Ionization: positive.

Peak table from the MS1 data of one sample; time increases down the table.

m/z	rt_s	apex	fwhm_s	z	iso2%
523.278	158	7.5e3	2	-	-
597.320	158	7.5e3	2	-	-
343.234	158	6.9e3	2	-	-
571.060	158	6.0e3	1	-	-
500.602	158	1.9e4	2	3	-
677.494	158	9.2e3	2	-	-
677.357	158	7.5e3	2	-	-
477.259	158	7.4e3	2	-	-
790.248	158	5.8e3	2	-	-
483.937	158	3.1e4	2	3	-
363.459	158	2.1e4	2	-	-
500.595	158	1.9e4	2	3	-
736.392	158	1.1e4	2	2	-
863.424	158	9.4e3	3	-	-
677.644	158	8.2e3	2	-	-
740.223	158	8.1e3	2	-	-
758.877	158	6.7e3	2	-	-
790.407	158	6.4e3	2	-	-
558.790	158	6.2e3	2	2	-
740.511	158	6.0e3	2	-	-
863.757	158	5.8e3	2	-	-
740.084	158	5.7e3	3	-	-
725.400	159	3.6e4	2	2	-
683.247	159	1.9e4	2	1	-
572.220	159	1.3e4	2	1	-
501.181	159	1.2e4	2	-	-
363.709	159	1.1e4	2	-	-
562.612	159	8.5e3	2	-	-
740.364	159	7.8e3	2	-	-
350.613	159	2.5e4	2	-	-
661.269	159	2.3e4	2	1	-
369.083	159	2.1e4	2	2	-
699.212	159	2.1e4	2	1	-
458.259	159	1.7e4	3	2	-
342.121	159	1.2e4	2	2	-
588.339	159	7.8e3	2	-	-
510.912	159	7.1e3	1	3	-
361.094	159	6.9e3	2	-	-
446.264	159	6.3e3	2	-	-
366.901	159	6.1e3	2	3	-
351.117	159	2.6e4	2	-	-
458.254	159	1.6e4	3	2	-
325.206	159	8.3e3	2	-	-
599.286	159	7.8e3	2	-	-
593.706	160	3.1e4	2	-	-
371.228	160	2.9e4	2	1	-
594.311	160	2.5e4	3	-	-
538.739	160	1.7e4	2	-	-
742.383	160	1.6e4	2	-	-
495.097	160	1.5e4	3	-	-
594.508	160	1.1e4	2	-	-
538.942	160	9.9e3	3	-	-
352.114	160	9.8e3	2	-	-
494.930	160	9.1e3	2	3	-
386.873	160	8.5e3	2	-	-
409.185	160	7.4e3	2	-	-
372.098	160	7.3e3	2	-	-
399.862	160	7.3e3	2	3	-
601.497	160	6.8e3	2	-	-
495.426	160	6.3e3	2	-	-
571.301	160	5.8e3	4	-	-
493.792	160	5.8e3	2	-	-
594.113	160	3.4e4	2	-	-
359.499	160	2.7e4	2	-	-
706.087	160	1.9e4	2	-	-
705.946	160	1.6e4	2	-	-
491.253	160	1.3e4	2	2	-
552.742	160	1.1e4	2	-	-
509.239	160	9.8e3	2	2	-
617.829	160	9.2e3	3	-	-
618.204	160	9.1e3	2	-	-
741.878	160	9.1e3	2	1	-
706.520	160	8.3e3	2	-	-
742.633	160	8.3e3	2	-	-
494.279	160	7.9e3	2	-	-
530.755	160	7.4e3	1	2	-
695.989	160	6.1e3	2	-	-
706.228	160	1.9e4	2	-	-
667.096	160	1.7e4	2	-	-
706.370	160	1.5e4	3	-	-
823.601	160	1.3e4	2	2	-
359.827	160	1.3e4	2	-	-
706.794	160	1.2e4	2	-	-
666.844	160	1.2e4	2	2	-
618.082	160	1.1e4	2	-	-
465.233	160	1.0e4	4	-	-
823.427	160	8.6e3	2	3	-
823.932	160	8.4e3	2	-	-
471.866	160	8.0e3	2	-	-
232.927	160	5.7e3	7	-	-
471.200	161	2.9e4	2	3	-
533.292	161	1.8e4	2	-	-
353.651	161	1.4e4	2	-	-
699.355	161	9.9e3	2	-	-
496.790	161	7.6e3	2	-	-
698.309	161	6.8e3	2	2	-
469.009	161	6.7e3	2	-	-
377.144	161	6.5e3	2	-	-
537.613	161	3.1e4	2	3	-
672.351	161	2.7e4	2	2	-
409.724	161	2.2e4	2	-	-
833.890	161	1.5e4	2	2	-
418.205	161	1.5e4	2	-	-
426.938	161	1.3e4	2	2	-
628.832	161	1.2e4	2	2	-
427.190	161	1.2e4	2	-	-
550.941	161	1.2e4	2	3	-
474.256	161	1.2e4	2	2	-
413.460	161	1.2e4	2	-	-
578.315	161	1.1e4	2	-	-
413.709	161	1.1e4	2	2	-
413.957	161	9.7e3	2	-	-
433.191	161	9.3e3	2	3	-
279.096	161	8.5e3	4	-	-
825.905	161	8.0e3	2	2	-
336.195	161	7.1e3	2	-	-
729.397	161	7.0e3	2	-	-
605.312	161	6.4e3	2	2	-
272.933	161	6.3e3	2	-	-
468.760	161	6.2e3	2	2	-
531.944	161	6.2e3	2	3	-
563.589	161	5.8e3	1	3	-
568.916	161	1.4e4	2	3	-
328.157	161	1.1e4	2	1	-
419.249	161	9.3e3	2	-	-
575.301	161	7.2e3	2	-	-
409.219	161	6.8e3	1	-	-
215.125	161	6.5e3	2	-	-
512.611	161	6.3e3	2	-	-
853.359	161	6.3e3	2	-	-
639.334	161	5.9e3	2	-	-
272.183	161	5.6e3	2	-	-
552.280	162	1.6e4	2	2	-
446.237	162	1.2e4	2	2	-
147.092	162	1.2e4	4	-	-
335.619	162	1.2e4	2	-	-
462.573	162	8.7e3	1	-	-
830.195	162	7.3e3	3	-	-
792.983	162	6.0e3	2	-	-
777.635	162	3.8e4	2	2	-
373.844	162	3.4e4	2	3	-
437.866	162	3.0e4	2	3	-
560.263	162	2.1e4	2	2	-
766.769	162	1.7e4	2	-	-
552.271	162	1.5e4	3	2	-
328.654	162	1.5e4	2	2	-
957.949	162	1.3e4	2	-	-
393.756	162	1.2e4	2	2	-
787.371	162	1.1e4	2	2	-
957.699	162	1.0e4	2	1	-
787.621	162	9.4e3	2	-	-
830.393	162	9.3e3	3	-	-
830.597	162	9.1e3	3	-	-
328.904	162	8.8e3	2	-	-
793.189	162	8.8e3	2	-	-
793.386	162	8.5e3	3	-	-
541.524	162	7.7e3	1	-	-
958.452	162	7.1e3	2	-	-
630.102	162	6.8e3	2	-	-
763.370	162	6.3e3	1	-	-
407.187	162	6.2e3	3	-	-
774.354	162	6.1e3	2	-	-
774.161	162	5.7e3	2	-	-
758.577	162	4.5e4	2	1	-
948.965	162	2.8e4	2	-	-
766.560	162	2.5e4	2	-	-
947.963	162	2.4e4	3	-	-
766.365	162	2.2e4	2	1	-
766.760	162	2.0e4	2	-	-
766.966	162	1.2e4	2	-	-
766.162	162	1.0e4	2	1	-
330.204	162	6.7e3	2	-	-
701.382	162	6.0e3	2	3	-
549.747	163	1.1e4	2	2	-
526.291	163	9.0e3	3	2	-
379.485	163	7.7e3	2	3	-
526.538	163	6.8e3	2	-	-
465.923	163	1.8e4	2	3	-
698.377	163	1.4e4	2	2	-
255.942	163	1.1e4	2	-	-
478.574	163	7.5e3	1	3	-
632.829	163	7.2e3	2	-	-
749.629	163	7.0e3	2	-	-
359.213	163	6.1e3	2	-	-
681.671	163	6.1e3	2	3	-
457.787	163	1.1e4	2	2	-
511.755	163	1.0e4	2	-	-
511.510	163	9.3e3	2	2	-
749.374	163	9.2e3	2	2	-
583.703	163	9.0e3	2	-	-
486.750	163	8.3e3	2	-	-
516.308	163	7.8e3	2	2	-
583.905	163	6.6e3	2	-	-
239.966	163	6.6e3	19	-	-
578.802	164	2.1e4	2	2	-
364.186	164	1.1e4	3	-	-
524.614	164	8.2e3	1	3	-
272.936	164	6.6e3	3	-	-
428.189	164	6.5e3	3	-	-
394.878	164	4.1e4	2	-	-
491.931	164	3.2e4	3	3	-
623.304	164	1.7e4	2	-	-
591.808	164	1.6e4	2	-	-
737.392	164	1.4e4	3	2	-
504.582	164	9.6e3	1	3	-
553.294	164	9.0e3	2	-	-
353.875	164	6.0e3	2	3	-
478.487	164	4.2e4	2	-	-
585.268	164	1.6e4	2	2	-
488.682	164	1.6e4	2	2	-
386.168	164	1.3e4	2	1	-
413.884	164	9.9e3	2	3	-
556.299	164	6.9e3	2	3	-
938.406	164	6.8e3	2	-	-
339.693	164	6.3e3	2	-	-
478.236	165	4.0e4	2	1	-
637.312	165	1.9e4	2	3	-
460.216	165	1.2e4	2	3	-
478.990	165	1.2e4	2	-	-
487.977	165	6.6e3	2	-	-
701.336	165	6.2e3	2	-	-
345.414	165	6.2e3	2	-	-
620.325	165	6.0e3	3	-	-
670.845	165	2.1e4	2	2	-
431.228	165	2.1e4	1	-	-
539.284	165	2.1e4	2	-	-
456.685	165	2.0e4	2	2	-
478.745	165	1.8e4	3	-	-
431.030	165	1.6e4	2	-	-
874.411	165	1.6e4	2	-	-
717.704	165	1.5e4	2	3	-
703.314	165	1.4e4	2	1	-
431.429	165	1.3e4	2	-	-
390.107	165	1.2e4	2	-	-
506.523	165	1.1e4	2	-	-
725.290	165	9.7e3	2	-	-
741.259	165	9.0e3	2	-	-
363.145	165	8.8e3	2	-	-
400.591	165	8.4e3	2	3	-
304.793	165	6.5e3	2	-	-
415.253	165	2.3e4	3	-	-
524.204	165	2.0e4	2	2	-
548.288	165	1.9e4	2	2	-
365.866	165	1.6e4	2	3	-
672.350	165	1.5e4	2	2	-
441.182	165	1.3e4	2	-	-
349.803	165	1.3e4	3	3	-
506.274	165	9.7e3	3	2	-
461.217	165	8.5e3	2	3	-
614.275	165	7.8e3	2	-	-
463.164	165	7.5e3	2	-	-
875.430	165	6.9e3	3	1	-
453.207	165	6.3e3	2	-	-
343.540	166	4.0e4	2	3	-
263.138	166	2.5e4	2	-	-
514.804	166	1.7e4	2	2	-
418.891	166	1.3e4	2	3	-
627.323	166	1.1e4	3	2	-
450.656	166	8.7e3	2	2	-
326.166	166	7.7e3	2	-	-
599.387	166	7.4e3	2	-	-
862.363	166	5.8e3	2	-	-
384.872	166	5.8e3	3	-	-
525.872	166	3.1e4	2	-	-
526.069	166	2.6e4	2	-	-
525.667	166	2.4e4	2	-	-
657.083	166	2.2e4	2	2	-
656.829	166	1.6e4	2	2	-
537.296	166	1.0e4	2	-	-
442.200	166	9.1e3	2	-	-
370.855	166	6.1e3	2	-	-
425.712	166	1.1e4	2	-	-
456.486	166	9.8e3	3	-	-
343.128	166	9.1e3	2	-	-
507.936	166	9.0e3	2	3	-
845.429	166	6.0e3	2	-	-
416.200	167	1.5e4	2	2	-
793.441	167	1.5e4	2	-	-
356.688	167	1.4e4	1	2	-
456.240	167	1.1e4	2	-	-
511.300	167	9.5e3	2	-	-
381.203	167	6.5e3	2	-	-
680.358	167	6.5e3	2	-	-
663.886	167	3.7e4	2	2	-
544.629	167	1.5e4	2	3	-
536.542	167	1.1e4	2	2	-
106.087	167	8.9e3	2	-	-
682.858	167	7.4e3	2	2	-
160.043	167	6.3e3	2	-	-
545.291	167	6.1e3	3	-	-
471.138	167	1.8e4	2	-	-
455.576	167	1.5e4	3	3	-
657.836	167	1.3e4	2	2	-
312.101	167	8.8e3	2	-	-
375.225	167	6.9e3	2	-	-
596.982	167	5.8e3	4	3	-
596.653	167	8.8e3	3	3	-
487.272	167	7.9e3	2	2	-
446.264	167	6.0e3	3	-	-
325.181	167	5.9e3	1	-	-
706.391	167	5.8e3	2	-	-
347.176	168	3.6e4	2	3	-
520.258	168	2.8e4	1	-	-
512.272	168	1.3e4	2	2	-
472.769	168	1.1e4	2	-	-
539.235	168	8.6e3	1	2	-
400.877	168	8.3e3	2	3	-
232.927	168	6.2e3	5	-	-
530.754	168	4.5e4	3	2	-
447.598	168	2.1e4	2	3	-
609.814	168	1.3e4	3	2	-
422.733	168	1.2e4	2	2	-
473.278	168	6.8e3	3	-	-
689.855	168	6.6e3	2	-	-
419.531	168	6.3e3	2	3	-
341.846	168	6.2e3	2	-	-
460.247	168	6.0e3	2	3	-
670.897	168	1.1e4	3	-	-
406.881	168	8.2e3	2	-	-
549.733	168	7.7e3	2	-	-
338.887	168	7.2e3	2	-	-
484.231	168	6.6e3	2	-	-
406.676	169	4.5e4	2	2	-
703.359	169	3.9e4	2	1	13
680.332	169	1.0e4	2	-	-
366.821	169	8.0e3	2	3	-
271.454	169	7.9e3	2	-	-
438.250	169	7.6e3	2	-	-
363.171	169	7.1e3	2	-	-
443.976	169	6.9e3	2	-	-
352.187	169	6.2e3	2	-	-
771.417	169	6.1e3	3	-	-
371.157	169	4.0e4	2	2	-
429.480	169	3.5e4	2	2	-
429.733	169	3.3e4	2	-	-
469.258	169	2.9e4	2	2	-
866.951	169	2.4e4	2	2	-
443.717	169	1.7e4	2	-	-
398.700	169	1.7e4	2	2	-
387.705	169	1.3e4	2	2	-
586.291	169	1.2e4	2	-	-
620.790	169	1.1e4	2	2	-
548.286	169	1.1e4	3	-	-
772.416	169	1.1e4	3	1	-
593.318	169	1.0e4	2	2	-
519.783	169	9.9e3	3	-	-
771.427	169	7.6e3	3	-	-
430.233	169	7.2e3	2	-	-
603.603	169	6.2e3	3	-	-
439.167	169	3.9e4	3	1	33
590.955	169	2.2e4	2	3	-
579.306	169	2.1e4	3	-	-
429.979	169	1.8e4	3	-	-
434.738	169	1.2e4	2	-	-
585.633	169	1.1e4	3	3	-
375.165	169	8.4e3	2	-	-
598.279	169	6.0e3	2	-	-
521.782	170	2.7e4	2	1	-
561.323	170	1.7e4	1	-	-
300.140	170	6.4e3	2	-	-
643.835	170	6.1e3	2	2	-
583.308	170	6.1e3	3	-	-
809.366	170	5.9e3	2	-	-
670.324	170	5.9e3	3	-	-
552.483	170	1.6e4	2	-	-
682.362	170	8.4e3	2	-	-
424.163	170	7.6e3	2	-	-
383.950	170	6.7e3	2	-	-
553.296	170	6.3e3	2	-	-
498.946	170	3.8e4	2	3	-
747.908	170	1.8e4	2	1	-
552.281	170	1.1e4	3	1	-
690.356	170	1.1e4	2	-	-
511.929	170	9.8e3	2	-	-
235.181	171	3.8e4	3	-	-
506.234	171	1.3e4	2	2	-
552.685	171	1.3e4	2	-	-
459.281	171	8.9e3	3	-	-
585.812	171	7.0e3	2	1	-
350.473	171	6.0e3	1	3	-
690.097	171	5.9e3	2	-	-
601.986	171	1.4e4	2	3	-
451.742	171	1.4e4	3	2	-
451.992	171	1.4e4	2	-	-
232.927	171	6.5e3	1	-	-
564.338	171	6.1e3	2	2	-
541.757	172	2.1e4	2	2	-
374.153	172	7.4e3	2	3	-
239.969	172	6.0e3	3	-	-
565.604	172	4.0e4	2	1	-
554.264	172	2.2e4	2	3	-
430.564	172	1.7e4	2	3	-
594.616	172	1.2e4	2	3	-
424.557	172	9.2e3	2	3	-
494.271	172	7.1e3	2	-	-
538.530	172	6.6e3	2	-	-
433.941	172	6.5e3	2	-	-
645.335	172	2.2e4	2	2	-
629.848	172	2.2e4	2	2	-
566.276	172	2.1e4	2	1	-
